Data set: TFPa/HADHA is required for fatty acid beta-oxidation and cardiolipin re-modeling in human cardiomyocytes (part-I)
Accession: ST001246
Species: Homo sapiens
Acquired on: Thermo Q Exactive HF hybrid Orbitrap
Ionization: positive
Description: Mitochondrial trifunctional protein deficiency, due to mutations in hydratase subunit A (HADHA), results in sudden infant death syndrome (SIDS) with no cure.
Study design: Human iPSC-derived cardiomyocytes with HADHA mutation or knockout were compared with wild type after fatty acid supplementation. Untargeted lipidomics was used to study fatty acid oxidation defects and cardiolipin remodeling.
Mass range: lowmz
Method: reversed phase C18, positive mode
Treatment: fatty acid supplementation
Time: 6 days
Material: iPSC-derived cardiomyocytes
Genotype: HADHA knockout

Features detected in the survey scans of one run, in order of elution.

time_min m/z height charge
7.33 691.418 2.0e5 -
7.35 131.162 2.4e6 -
7.35 603.532 6.5e5 1
7.35 214.070 2.7e5 -
7.36 581.550 2.3e5 -
7.37 684.650 2.0e5 1
7.37 313.274 2.2e5 -
7.39 619.527 2.5e6 1
7.39 614.572 1.1e6 1
7.39 579.534 2.0e5 -
7.39 635.501 1.8e5 -
7.41 213.231 2.4e5 -
7.41 214.953 2.4e5 -
7.44 640.587 2.1e6 1
7.44 156.113 1.2e6 -
7.44 605.550 2.6e5 1
7.44 661.516 2.5e5 1
7.44 671.560 4.2e5 1
7.44 279.173 2.4e5 -
7.46 135.084 4.6e5 -
7.46 817.715 2.6e5 1
7.46 666.603 6.0e5 1
7.46 686.585 2.8e5 -
7.46 580.602 2.3e5 1
7.47 651.639 2.9e5 -
7.47 214.109 2.7e5 -
7.47 158.154 2.2e5 -
7.48 736.737 1.2e6 1
7.48 721.718 2.6e5 -
7.48 707.681 1.9e5 -
7.48 949.766 1.9e5 -
7.49 631.621 2.0e6 -
7.49 269.226 5.0e5 1
7.50 735.734 1.9e6 -
7.50 692.667 6.0e5 1
7.50 834.679 5.5e5 1
7.50 812.697 3.4e5 1
7.50 728.569 3.4e5 1
7.50 948.762 2.2e5 -
7.51 604.603 1.6e6 1
7.51 749.749 9.6e5 1
7.51 709.718 7.1e5 -
7.51 723.734 3.4e5 1
7.51 706.682 2.8e5 -
7.51 666.650 2.1e5 1
7.52 130.164 3.7e5 -
7.53 710.722 3.4e5 -
7.54 132.138 6.9e5 -
7.54 719.739 2.0e5 1
7.54 654.616 2.0e5 1
7.55 632.632 8.8e5 1
7.55 130.164 2.4e5 -
7.55 628.600 2.3e5 -
7.55 693.723 2.2e5 1
7.55 342.168 2.0e5 -
7.55 198.177 2.7e5 -
7.55 226.217 1.9e5 -
7.55 301.195 1.8e5 -
7.57 606.618 8.3e5 1
7.57 196.159 1.8e5 -
7.58 124.087 4.2e5 -
7.58 214.071 2.7e5 -
7.58 213.230 2.3e5 -
7.58 130.153 2.1e5 -
7.58 142.004 2.1e5 -
7.59 135.084 5.4e5 -
7.59 214.954 2.3e5 -
7.59 369.352 2.2e5 -
7.59 196.865 1.9e5 -
7.64 317.115 7.7e5 1
7.64 537.395 2.6e5 -
7.64 580.296 2.0e5 -
7.64 692.421 1.9e5 -
7.64 130.153 1.8e5 -
7.64 214.073 3.3e5 -
7.66 279.145 2.7e5 -
7.66 198.177 2.6e5 1
7.68 655.564 2.5e5 1
7.68 342.168 2.2e5 -
7.71 214.109 2.2e5 -
7.72 524.459 1.5e6 1
7.72 650.644 2.3e5 1
7.73 279.173 2.6e5 -
7.74 692.619 3.9e5 1
7.75 697.574 4.1e5 1
7.75 621.629 3.1e5 1
7.76 214.080 6.3e5 -
7.76 214.146 2.2e5 -
7.76 132.138 7.7e5 -
7.79 550.474 1.1e6 1
7.79 130.161 4.3e5 -
7.82 214.101 9.7e5 -
7.82 214.105 5.0e5 -
7.82 213.231 2.1e5 -
7.82 214.955 2.0e5 -
7.83 658.611 4.2e5 1
7.83 636.629 4.1e5 1
7.83 371.240 3.0e5 -
7.83 663.453 2.8e5 -
7.84 198.177 2.4e5 -
